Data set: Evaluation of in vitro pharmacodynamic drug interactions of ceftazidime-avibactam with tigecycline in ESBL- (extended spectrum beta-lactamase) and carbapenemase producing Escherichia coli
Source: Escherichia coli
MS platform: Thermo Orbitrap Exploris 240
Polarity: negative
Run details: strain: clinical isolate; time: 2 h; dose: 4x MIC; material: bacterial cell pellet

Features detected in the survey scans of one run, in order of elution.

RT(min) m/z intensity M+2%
0.86 305.197 2.2e5 -
0.86 255.124 2.0e5 -
0.86 183.022 1.9e5 -
0.86 279.091 1.6e5 -
0.86 275.150 1.6e5 -
0.86 245.176 1.5e5 -
0.86 299.186 1.2e5 -
0.87 236.106 1.5e6 -
0.87 269.140 1.1e6 -
0.87 169.124 8.1e5 -
0.87 227.165 4.7e5 -
0.87 329.153 4.3e5 -
0.87 229.145 3.0e5 -
0.87 281.176 3.0e5 -
0.87 241.145 2.8e5 -
0.87 195.103 2.2e5 -
0.87 233.176 2.0e5 -
0.87 245.140 1.8e5 -
0.87 211.098 1.5e5 -
0.87 331.150 1.5e5 -
0.87 213.113 1.3e5 -
0.87 407.266 1.3e5 -
0.87 319.176 1.3e5 -
0.87 136.863 1.2e5 -
0.87 237.113 1.1e5 -
0.87 231.124 8.9e4 -
0.87 167.108 8.7e4 -
0.88 728.523 2.1e6 -
0.88 481.257 1.9e6 -
0.88 483.273 1.8e6 -
0.88 143.108 1.8e6 -
0.88 424.247 8.7e5 -
0.88 495.273 8.6e5 -
0.88 348.276 7.8e5 -
0.88 213.150 7.5e5 -
0.88 209.155 6.6e5 -
0.88 76.500 5.9e5 -
0.88 155.108 4.3e5 -
0.88 263.129 3.3e5 -
0.88 199.134 3.1e5 -
0.88 523.304 2.6e5 -
0.88 320.244 2.2e5 -
0.88 215.165 2.2e5 -
0.88 185.118 2.1e5 -
0.88 186.114 1.9e5 -
0.88 219.103 1.9e5 -
0.88 266.074 1.9e5 -
0.88 270.208 1.9e5 -
0.88 455.242 1.6e5 -
0.88 343.213 1.5e5 -
0.88 243.124 1.5e5 -
0.88 201.113 1.5e5 -
0.88 261.134 1.3e5 -
0.88 217.145 8.1e4 -
0.89 660.460 2.1e6 -
0.89 253.145 1.7e6 -
0.89 700.492 1.4e6 -
0.89 674.476 1.3e6 -
0.89 686.476 1.3e6 -
0.89 249.113 9.8e5 -
0.89 648.460 4.8e5 -
0.89 313.100 2.8e5 -
0.89 416.375 2.8e5 -
0.89 632.429 2.4e5 -
0.89 173.118 1.8e5 -
0.89 342.240 1.5e5 -
0.89 292.213 1.3e5 -
0.89 271.166 1.2e5 -
0.89 712.491 1.2e5 -
0.90 141.017 9.7e5 -
0.90 676.492 8.5e5 13
0.90 634.445 6.9e5 -
0.90 691.511 4.8e5 -
0.90 123.902 2.2e5 -
0.90 76.611 1.9e5 -
0.90 306.077 1.9e5 -
0.90 79.391 1.8e5 -
0.90 134.866 1.5e5 -
0.90 73.609 1.5e5 -
0.90 169.098 1.2e5 -
0.90 641.090 8.1e4 -
0.91 730.539 7.3e5 -
0.91 78.057 3.0e5 -
0.91 79.615 2.8e5 -
0.91 191.020 2.4e5 -
0.91 217.003 2.0e5 -
0.91 125.900 1.3e5 -
0.91 78.169 1.0e5 -
0.91 315.097 9.8e4 -
0.91 79.726 8.9e4 -
0.91 747.561 7.3e4 -
0.92 201.026 4.8e5 -
0.92 133.014 1.2e5 -
0.92 387.276 7.1e4 -
0.93 61.018 2.3e6 -
0.93 141.017 1.1e6 -
0.93 690.506 6.3e5 -
0.93 165.023 5.8e5 -
0.93 756.554 1.6e5 -
0.93 96.970 1.1e5 -
0.94 118.904 9.4e5 -
0.94 102.056 1.1e5 -
0.97 390.181 1.1e5 -
0.98 129.056 7.4e5 -
0.98 340.188 5.5e5 -
0.98 243.171 1.0e5 -
0.98 354.204 1.0e5 -
0.98 378.217 6.3e4 -
1.00 376.165 4.1e5 34
1.00 249.136 2.3e5 -
1.00 403.184 1.6e5 -
1.00 340.119 9.1e4 -
1.01 61.988 1.7e6 -
1.01 133.992 1.0e5 -
1.03 136.892 3.4e5 -
1.04 61.021 6.4e4 -
1.05 230.983 7.0e4 -
1.06 134.895 1.3e6 -
1.06 141.017 9.5e5 -
1.06 132.900 6.3e4 -
1.07 155.002 7.8e5 -
1.07 65.015 3.4e5 -
1.09 181.018 8.8e4 -
1.09 158.939 7.4e4 -
1.10 61.018 2.2e6 -
1.10 171.832 1.3e5 -
1.11 313.079 6.6e4 -
1.12 135.895 1.4e5 -
1.13 65.015 3.7e5 -
1.15 106.041 1.2e6 -
1.15 155.002 6.3e5 -
1.15 165.023 3.5e5 -
1.15 216.994 6.6e4 -
1.16 61.988 2.2e6 -
1.16 171.832 1.6e5 -
1.16 173.829 6.3e4 -
1.17 61.018 2.2e6 -
1.17 167.837 4.5e5 -
1.17 169.834 4.0e5 -
1.17 338.198 8.2e4 -
1.19 106.041 1.3e6 -
1.20 97.041 2.4e5 -
1.20 107.044 2.1e5 -
1.20 136.052 9.8e4 -
1.20 65.999 6.9e4 -
1.20 61.020 6.3e4 -
1.21 127.001 8.6e4 -
1.22 155.002 7.7e5 -
1.22 145.052 2.8e5 -
1.22 107.036 2.5e5 -
1.22 105.046 1.1e5 -
1.24 194.906 6.0e5 -
1.24 236.953 1.1e5 -
1.25 195.906 8.5e4 -
1.26 116.929 1.1e6 -
1.26 160.936 1.1e5 -
1.27 253.111 3.3e5 -
1.27 239.126 2.5e5 -
1.27 146.966 1.3e5 -
1.27 363.185 9.6e4 -
1.27 79.615 7.1e4 -
1.27 355.188 6.5e4 -
1.28 196.994 5.3e5 -
1.28 100.934 3.3e5 -
1.28 676.492 2.9e5 -
1.28 130.944 2.2e5 -
1.28 208.935 1.8e5 -
1.28 648.460 1.3e5 -
1.28 173.004 1.3e5 -
1.28 770.494 9.5e4 -
1.28 186.974 9.4e4 -
1.28 130.957 7.7e4 -
1.28 78.057 7.5e4 -
1.28 692.514 6.3e4 -
1.29 116.929 1.3e6 -
1.29 119.017 8.4e5 -
1.29 293.180 2.0e5 -
1.29 255.100 1.7e5 -
1.29 293.127 1.2e5 -
1.29 254.116 1.1e5 -
1.29 353.217 1.1e5 -
1.29 279.111 1.1e5 -
1.29 215.105 1.0e5 -
1.29 294.888 1.0e5 -
1.29 241.121 1.0e5 -
1.29 253.121 9.0e4 -
1.29 174.067 8.5e4 -
1.29 61.995 7.7e4 -
1.29 242.105 7.6e4 -
1.29 189.090 7.5e4 -
1.29 169.018 7.2e4 -
1.30 83.025 2.1e6 -
1.30 292.946 2.3e5 -
1.30 312.899 1.1e5 -
1.30 174.955 1.0e5 -
1.30 246.940 9.2e4 -
1.30 242.221 6.6e4 -
1.30 102.064 6.5e4 -
1.30 178.984 6.2e4 -
1.31 232.925 1.7e6 -
